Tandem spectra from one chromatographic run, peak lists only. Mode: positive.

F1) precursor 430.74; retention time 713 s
81.15=79, 95.18=72, 107.19=58, 109.21=70, 111.15=58, 119.20=57, 121.22=61, 123.20=49, 133.23=57, 135.25=66, 163.27=84, 173.54=89, 213.36=72, 337.57=67, 383.56=67, 383.62=100, 415.66=60

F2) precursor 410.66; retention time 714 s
81.15=17, 95.18=16, 105.14=24, 109.21=35, 133.23=14, 149.21=50, 161.26=12, 163.24=100, 213.36=65, 227.39=34, 283.45=15, 311.47=14, 329.50=13, 333.54=12, 343.53=25, 361.56=22, 375.59=15, 410.67=12, 410.70=14

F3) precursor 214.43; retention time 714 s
56.16=1, 57.13=12, 71.52=1, 74.17=1, 79.13=1, 84.16=3, 85.15=2, 95.18=1, 102.19=10, 130.29=20, 130.95=1, 132.06=2, 140.12=1, 150.09=3, 158.31=15, 173.13=4, 173.27=1, 173.54=3, 173.55=3, 214.43=100, 214.47=5

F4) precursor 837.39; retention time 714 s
95.18=10, 109.21=8, 146.85=5, 146.85=6, 146.86=5, 163.27=5, 173.54=10, 210.02=6, 210.14=5, 239.47=9, 245.47=7, 263.50=13, 313.58=100, 314.59=34, 331.41=5, 337.61=36, 338.61=13, 539.82=16, 563.85=7, 576.07=34, 577.08=27, 593.09=6

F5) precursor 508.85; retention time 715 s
81.15=12, 95.18=11, 121.22=22, 123.24=10, 135.25=16, 149.28=11, 173.55=15, 219.43=43, 220.43=10, 237.46=100, 238.46=19, 255.48=15, 311.57=76, 312.57=26, 329.60=69, 330.60=21, 459.69=8, 459.73=4, 467.70=4, 473.72=6, 491.75=4, 508.77=6

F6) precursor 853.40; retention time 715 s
109.21=8, 170.29=7, 173.54=24, 173.55=55, 239.47=11, 263.50=10, 313.58=100, 314.59=24, 337.61=18, 353.62=14, 354.62=9, 355.51=7, 487.38=10, 539.82=19, 576.07=27, 592.09=43, 593.09=56, 594.09=41, 647.38=7, 691.25=6, 708.21=7, 748.92=9

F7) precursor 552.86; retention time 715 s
81.15=43, 95.18=37, 107.19=45, 109.21=70, 119.20=47, 121.22=49, 123.20=37, 133.23=40, 141.23=41, 145.24=43, 147.26=48, 173.54=51, 191.30=35, 199.31=36, 229.35=40, 485.73=43, 503.76=47, 511.77=48, 517.79=72, 517.83=36, 518.83=38, 552.81=100

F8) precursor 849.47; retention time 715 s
115.19=9, 117.21=63, 118.21=8, 155.46=8, 173.54=100, 173.55=16, 174.07=8, 175.31=47, 215.40=8, 233.40=28, 234.41=15, 243.90=8, 312.94=9, 373.20=8, 389.84=9, 392.81=10, 418.49=9, 423.58=9, 481.82=9, 598.87=14, 626.22=10, 849.48=18

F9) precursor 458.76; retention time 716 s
81.15=36, 95.18=32, 107.19=43, 109.21=52, 119.20=30, 121.22=43, 127.20=32, 133.23=34, 147.26=35, 149.28=25, 163.24=26, 165.25=25, 331.55=25, 359.58=100, 391.64=77, 391.67=28, 409.67=57, 423.70=29, 427.64=25, 427.67=26, 458.71=48, 458.75=25

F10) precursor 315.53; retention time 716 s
81.15=9, 93.16=6, 95.18=13, 107.19=6, 109.21=6, 111.15=23, 121.22=9, 135.25=6, 177.34=8, 187.33=6, 195.37=35, 223.39=17, 251.41=25, 269.44=100, 270.45=8, 315.51=6

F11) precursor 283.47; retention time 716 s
57.13=16, 81.15=21, 83.13=15, 85.11=8, 93.16=18, 95.18=30, 107.19=19, 109.21=17, 111.15=60, 121.22=18, 177.34=14, 195.29=56, 195.37=66, 223.39=27, 251.41=100, 269.44=44, 283.47=18

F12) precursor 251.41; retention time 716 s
55.07=17, 59.11=42, 67.12=100, 81.15=86, 83.13=36, 93.16=35, 95.18=91, 107.19=29, 109.21=48, 111.15=58, 119.20=21, 121.22=31, 135.25=31, 145.24=23, 146.84=7, 146.85=9, 201.36=34, 251.41=47, 251.45=23

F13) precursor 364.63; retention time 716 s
83.17=4, 89.15=4, 97.20=7, 107.19=4, 125.22=8, 203.33=5, 229.37=100, 230.37=10, 259.41=9

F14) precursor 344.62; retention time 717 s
81.15=51, 83.17=25, 95.18=63, 109.21=65, 121.22=34, 123.24=31, 135.25=67, 149.28=37, 173.54=31, 231.44=33, 249.47=56, 263.37=26, 277.49=47, 295.52=100, 313.49=34, 327.52=26, 344.67=17

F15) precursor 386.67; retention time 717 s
81.15=31, 95.18=52, 109.21=30, 119.20=27, 121.22=38, 123.20=28, 133.23=28, 291.52=37, 301.52=29, 305.51=30, 319.54=100, 325.65=17, 337.57=58, 345.55=25, 351.60=37, 369.57=28, 386.62=30, 386.77=14

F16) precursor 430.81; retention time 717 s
311.60=100, 312.61=18, 430.82=44

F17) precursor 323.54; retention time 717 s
81.15=24, 93.16=16, 95.18=23, 109.21=25, 111.15=22, 119.20=19, 121.22=22, 163.27=19, 181.30=21, 191.30=19, 221.37=100, 273.46=40, 291.48=83, 292.49=17, 305.51=21, 323.54=20

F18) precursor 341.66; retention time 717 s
63.09=12, 69.14=100, 71.16=59, 81.15=13, 83.17=86, 85.19=36, 90.14=8, 95.18=15, 97.20=65, 109.21=13, 111.23=70, 125.26=20, 135.25=8, 146.85=4, 263.46=8, 281.43=11, 341.51=15, 341.55=14, 341.73=4

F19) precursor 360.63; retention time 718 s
81.15=9, 83.17=7, 91.14=28, 95.18=14, 109.21=10, 121.22=10, 129.15=4, 159.27=8, 173.54=10, 261.44=8, 265.48=15, 268.57=19, 279.47=7, 283.45=8, 293.50=13, 311.53=15, 329.50=12, 360.72=100

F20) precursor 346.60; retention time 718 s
67.12=16, 81.15=20, 95.18=29, 109.21=16, 121.22=22, 135.25=20, 201.36=46, 203.38=17, 219.39=43, 221.41=15, 247.41=17, 251.45=100, 253.47=12, 265.44=17, 283.47=16, 297.50=31

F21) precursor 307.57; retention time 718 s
69.14=80, 71.16=43, 73.10=14, 81.15=79, 83.17=65, 95.18=100, 97.20=33, 99.08=26, 107.19=43, 109.21=81, 121.22=41, 123.24=48, 135.25=37, 149.28=28, 207.42=34, 261.52=36, 289.54=28, 307.53=39

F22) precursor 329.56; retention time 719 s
67.12=33, 81.15=48, 95.18=57, 107.19=18, 109.21=35, 119.20=17, 121.22=34, 123.24=19, 135.25=33, 201.36=49, 219.39=43, 247.41=21, 251.45=52, 253.47=38, 265.44=23, 281.49=100

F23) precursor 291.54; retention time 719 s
57.13=100, 59.11=70, 69.14=22, 71.16=90, 79.98=4, 81.15=12, 89.15=20, 95.18=13, 103.18=37, 107.19=12, 109.21=14, 151.25=11, 173.54=26, 251.30=15, 259.43=17, 277.12=4, 291.45=24, 291.48=25, 291.52=37

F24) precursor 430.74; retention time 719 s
81.15=5, 95.18=8, 107.19=6, 109.21=8, 121.22=6, 123.24=5, 163.27=5, 173.54=8, 311.60=100, 312.61=14, 317.56=15, 335.59=6, 345.58=9, 363.61=8, 381.64=8, 413.64=6, 413.70=3, 430.66=5, 430.69=4, 430.72=4, 430.82=36

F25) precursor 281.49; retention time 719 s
67.12=12, 81.15=19, 93.16=12, 95.18=28, 109.21=22, 119.20=11, 133.23=13, 147.26=14, 203.38=15, 221.41=19, 231.40=14, 249.43=100, 253.47=24, 263.46=12, 267.46=11, 281.49=54

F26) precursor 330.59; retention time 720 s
81.15=9, 83.17=9, 95.18=16, 107.19=7, 109.21=11, 111.19=7, 115.15=6, 121.22=8, 135.25=7, 173.54=11, 189.30=9, 253.47=30, 263.46=13, 271.44=9, 281.49=100, 282.49=14, 299.46=12

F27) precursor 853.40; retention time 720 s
95.18=6, 109.21=5, 121.22=5, 123.24=4, 153.28=5, 169.29=7, 173.54=5, 173.55=11, 233.46=9, 261.48=5, 279.51=16, 280.51=6, 307.29=3, 313.58=67, 314.59=27, 353.62=30, 354.62=14, 370.90=3, 427.73=3, 539.82=4, 592.09=97, 593.09=100

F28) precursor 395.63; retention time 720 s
95.18=8, 109.21=12, 119.20=6, 123.20=6, 129.22=7, 133.22=7, 163.24=9, 173.54=12, 179.28=6, 239.39=6, 287.45=6, 347.53=8, 355.54=6, 363.58=7, 379.68=4, 395.58=11, 395.63=100

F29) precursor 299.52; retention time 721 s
81.15=5, 95.18=6, 109.21=6, 133.23=6, 147.26=7, 151.26=6, 165.29=6, 203.38=14, 213.37=7, 221.41=17, 231.40=11, 249.43=100, 250.44=6, 267.46=25, 281.49=5, 285.49=8

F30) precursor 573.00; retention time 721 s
85.19=20, 89.15=100, 109.17=8, 109.21=8, 121.22=7, 133.22=56, 135.21=8, 135.25=7, 141.30=8, 145.25=8, 173.54=26, 173.55=7, 177.29=21, 221.36=8, 229.44=13, 371.59=8, 415.66=13, 555.96=44, 556.96=20, 572.85=13, 572.90=13, 573.01=38

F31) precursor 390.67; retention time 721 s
95.18=39, 109.21=28, 121.22=25, 125.22=46, 127.20=47, 135.25=28, 143.21=29, 149.17=100, 155.22=49, 157.28=26, 167.20=20, 171.31=68, 185.30=40, 199.33=32, 203.33=50, 217.36=31, 231.39=36, 390.62=41

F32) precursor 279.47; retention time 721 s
119.20=4, 131.22=4, 145.25=24, 159.27=21, 163.27=4, 191.30=14, 201.36=22, 205.33=8, 219.27=11, 219.39=8, 247.41=100, 248.42=4, 279.37=23, 279.47=6

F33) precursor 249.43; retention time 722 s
67.12=17, 81.15=26, 85.04=16, 93.16=22, 95.18=29, 105.17=17, 107.19=20, 109.21=20, 119.20=18, 133.23=24, 147.26=24, 151.26=18, 165.29=19, 203.38=42, 221.41=32, 231.40=29, 231.88=3, 240.88=3, 249.43=100

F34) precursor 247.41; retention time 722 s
69.10=4, 74.97=3, 93.16=9, 107.19=10, 119.20=15, 131.22=12, 133.23=9, 145.24=60, 146.83=4, 146.84=3, 146.85=4, 159.27=47, 163.27=10, 173.30=7, 191.30=26, 196.25=3, 201.36=42, 205.33=16, 219.39=12, 247.38=8, 247.41=100, 247.49=23

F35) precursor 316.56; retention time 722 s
95.18=5, 109.21=7, 133.23=7, 147.26=6, 151.26=6, 203.38=15, 213.38=6, 221.41=17, 231.40=9, 249.43=100, 250.44=12, 267.46=36, 281.49=14, 285.49=24, 299.52=10, 316.61=13

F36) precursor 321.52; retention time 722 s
81.15=10, 95.18=14, 109.21=8, 119.20=7, 121.22=10, 147.26=7, 173.54=9, 261.44=8, 271.44=8, 278.47=23, 289.47=19, 293.50=9, 303.53=19, 304.47=7, 321.52=100, 321.56=18

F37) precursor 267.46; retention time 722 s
69.14=10, 81.15=14, 93.16=11, 95.18=17, 99.08=12, 107.19=10, 109.21=14, 119.20=12, 133.23=12, 137.23=11, 147.26=11, 151.26=9, 203.38=9, 221.41=12, 249.43=100, 267.44=14, 267.46=24

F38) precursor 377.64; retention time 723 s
67.12=25, 69.14=49, 71.16=40, 81.15=46, 83.17=48, 95.18=50, 97.20=38, 109.21=38, 121.22=26, 133.23=27, 245.47=49, 263.50=55, 299.55=36, 377.58=23, 377.60=41, 377.64=100, 377.67=48

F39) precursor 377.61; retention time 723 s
63.09=13, 67.12=13, 69.14=29, 71.16=28, 81.15=29, 83.17=24, 95.18=30, 97.20=24, 109.21=23, 121.22=14, 123.24=18, 133.23=17, 245.47=22, 263.50=30, 377.58=28, 377.61=25, 377.64=60, 377.67=100

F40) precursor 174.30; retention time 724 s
57.13=2, 91.14=2, 106.17=3, 117.17=2, 118.18=11, 130.19=3, 131.20=3, 132.21=29, 144.22=8, 145.23=7, 146.24=2, 158.25=7, 159.26=9, 174.30=100

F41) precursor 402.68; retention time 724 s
109.21=40, 133.23=45, 147.26=32, 151.26=45, 165.25=34, 215.34=86, 229.37=51, 275.47=51, 293.50=59, 303.50=64, 307.53=34, 317.56=36, 321.52=97, 335.55=100, 353.58=60, 371.61=90, 402.67=13

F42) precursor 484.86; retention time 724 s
71.16=20, 85.19=22, 89.15=100, 90.15=7, 95.18=6, 107.19=6, 109.21=6, 121.22=7, 133.22=62, 177.29=20, 187.30=6, 189.31=5, 229.44=9, 273.51=6, 327.53=20, 467.70=7, 467.78=6, 467.82=58, 468.83=20, 484.72=8, 484.75=10, 484.86=15

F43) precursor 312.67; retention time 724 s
60.14=4, 69.14=3, 81.15=3, 95.18=3, 107.19=2, 109.21=3, 121.22=3, 135.25=2, 147.26=2, 217.41=3, 235.44=3, 245.43=4, 253.47=3, 263.46=21, 281.49=11, 295.52=3, 312.67=100

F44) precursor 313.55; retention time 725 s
69.14=9, 81.15=12, 95.18=15, 109.21=11, 119.20=11, 121.22=10, 133.23=9, 135.25=12, 217.41=13, 235.44=16, 245.43=21, 253.47=15, 263.46=90, 281.49=50, 295.52=15, 313.55=20, 313.68=100

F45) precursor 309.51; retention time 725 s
59.11=36, 95.18=20, 107.19=17, 109.21=29, 119.20=14, 121.22=15, 123.24=18, 146.85=5, 147.26=15, 151.25=18, 221.37=22, 249.43=58, 277.45=100, 277.49=14, 291.52=21, 309.51=14, 309.55=14

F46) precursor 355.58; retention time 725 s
69.14=10, 81.15=7, 83.17=24, 95.18=14, 99.08=23, 101.20=15, 109.21=28, 123.24=7, 125.12=6, 143.15=13, 149.28=7, 151.30=10, 173.55=10, 199.27=100, 255.39=37, 291.56=7, 299.46=17, 309.21=4, 355.54=8, 355.58=23, 355.77=3

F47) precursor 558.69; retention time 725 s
73.12=23, 91.15=23, 95.18=10, 167.27=10, 173.54=30, 223.28=42, 227.25=21, 229.23=13, 285.29=38, 286.29=13, 299.36=11, 341.36=15, 355.42=40, 356.42=15, 357.40=95, 358.40=33, 359.38=100, 360.39=39, 371.47=26, 419.41=12, 558.83=32, 558.87=19

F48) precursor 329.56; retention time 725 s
69.14=19, 81.15=15, 95.18=18, 109.21=18, 111.15=20, 146.85=10, 146.86=10, 257.41=20, 264.47=35, 267.45=17, 271.44=29, 282.49=100, 283.45=15, 283.47=16, 285.48=17, 299.46=21, 313.53=15, 316.51=15

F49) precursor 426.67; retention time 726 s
83.17=8, 95.18=5, 105.14=29, 111.19=8, 121.15=7, 133.23=5, 139.21=6, 149.21=24, 157.24=5, 163.24=100, 164.24=7, 173.54=13, 189.30=13, 203.31=5, 229.37=78, 230.38=8, 243.40=23, 377.49=5, 426.65=4

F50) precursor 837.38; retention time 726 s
95.18=9, 109.21=7, 121.22=4, 173.54=16, 173.55=21, 239.47=6, 245.47=6, 263.50=8, 313.58=100, 314.59=27, 337.61=42, 338.61=11, 539.82=12, 540.83=7, 543.05=4, 563.85=9, 576.07=26, 577.08=24, 593.09=6, 613.26=5, 722.06=5, 804.31=4

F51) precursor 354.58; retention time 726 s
69.14=27, 81.15=18, 83.17=19, 89.15=19, 95.18=24, 97.20=40, 99.08=18, 109.21=32, 111.23=21, 121.22=19, 139.25=40, 143.15=17, 146.85=11, 171.31=70, 199.27=100, 255.39=40, 299.46=22, 305.48=36, 309.21=11, 337.62=18, 354.76=26

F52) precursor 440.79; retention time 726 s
71.16=20, 85.19=24, 89.15=86, 95.18=7, 109.17=7, 109.21=10, 121.22=7, 129.22=10, 130.22=8, 133.22=54, 133.23=9, 147.26=7, 173.54=24, 177.29=20, 229.44=12, 283.46=29, 423.67=5, 423.75=100, 424.76=13, 440.68=5, 440.71=5, 440.80=9

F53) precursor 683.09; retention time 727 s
81.15=3, 85.11=3, 95.18=4, 107.19=4, 121.18=3, 121.22=4, 151.23=3, 173.54=5, 173.55=21, 177.27=3, 191.30=3, 191.33=3, 210.32=6, 215.35=3, 217.34=3, 219.32=3, 335.14=3, 428.61=4, 495.79=16, 496.79=3, 683.00=7, 683.09=100

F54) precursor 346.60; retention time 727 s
81.15=4, 95.18=5, 97.16=4, 113.17=5, 125.18=4, 135.25=5, 195.37=22, 219.39=4, 237.42=13, 247.41=7, 265.44=28, 269.48=6, 283.47=100, 284.48=12, 297.50=26, 298.51=4

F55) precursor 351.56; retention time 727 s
71.16=14, 85.19=17, 89.15=75, 95.18=7, 109.21=8, 121.22=8, 133.22=32, 151.25=6, 173.54=10, 177.29=9, 195.32=37, 301.52=7, 319.54=13, 335.61=75, 351.56=100, 351.60=15

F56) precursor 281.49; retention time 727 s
57.13=13, 81.15=14, 95.18=18, 109.21=14, 133.23=12, 135.25=14, 137.23=16, 147.26=11, 203.38=15, 213.37=11, 221.41=32, 231.40=13, 249.43=100, 253.47=12, 263.46=21, 281.49=44

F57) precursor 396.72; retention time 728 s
71.16=20, 83.17=6, 85.19=30, 89.15=100, 95.18=6, 109.21=7, 123.24=5, 130.22=6, 133.22=58, 169.25=16, 173.54=7, 177.29=12, 195.32=6, 229.44=10, 239.39=37, 352.54=7, 379.68=87, 380.69=16

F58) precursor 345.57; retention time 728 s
81.15=12, 95.18=15, 101.16=12, 111.15=52, 115.19=23, 129.18=26, 135.25=16, 143.21=24, 153.28=16, 161.24=13, 195.37=21, 237.42=22, 265.44=63, 283.47=100, 297.50=39, 345.55=17

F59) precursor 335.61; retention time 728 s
71.16=29, 73.14=3, 83.17=4, 85.19=30, 89.15=100, 107.18=7, 130.22=9, 133.22=36, 151.25=8, 173.54=5, 177.29=10, 195.32=31, 259.43=4, 303.50=5, 335.55=24, 335.61=15

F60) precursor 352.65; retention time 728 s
71.16=21, 83.17=4, 85.19=24, 89.15=100, 95.18=4, 107.18=5, 109.21=4, 130.22=4, 133.22=37, 151.25=6, 173.54=4, 177.29=9, 195.32=47, 229.44=5, 335.61=70, 336.62=12

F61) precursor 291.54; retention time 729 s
57.13=42, 71.16=33, 85.19=27, 89.15=100, 107.18=5, 130.22=4, 133.22=20, 151.25=39, 291.54=3

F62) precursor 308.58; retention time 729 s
59.11=4, 71.16=29, 85.19=31, 89.15=100, 107.18=6, 130.22=10, 133.22=34, 151.25=94, 229.44=4, 277.45=6, 291.54=46, 292.55=4

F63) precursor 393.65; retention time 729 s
89.15=5, 93.16=3, 95.18=5, 107.19=3, 109.21=4, 119.20=3, 121.22=4, 133.23=3, 173.54=5, 195.32=7, 224.39=3, 315.51=3, 319.51=4, 345.55=4, 361.56=3, 375.66=2, 393.62=32, 393.65=100

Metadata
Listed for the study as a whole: Synechococcus, environmental samples
Acquired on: Orbitrap ID-X
Study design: Interlaboratory comparison of LC-MS analysis of marine dissolved organic matter and algal extracts. Samples include algal extracts (A), a mixture (M), and dilutions/mixtures thereof, with blanks and QC mixes measured in triplicate in positive mode.
Extract: PPL solid-phase extraction
Method: Orbitrap ID-X, positive mode, MS2
Title: DOM Interlab-LCMS 2021 - lab13
Accession: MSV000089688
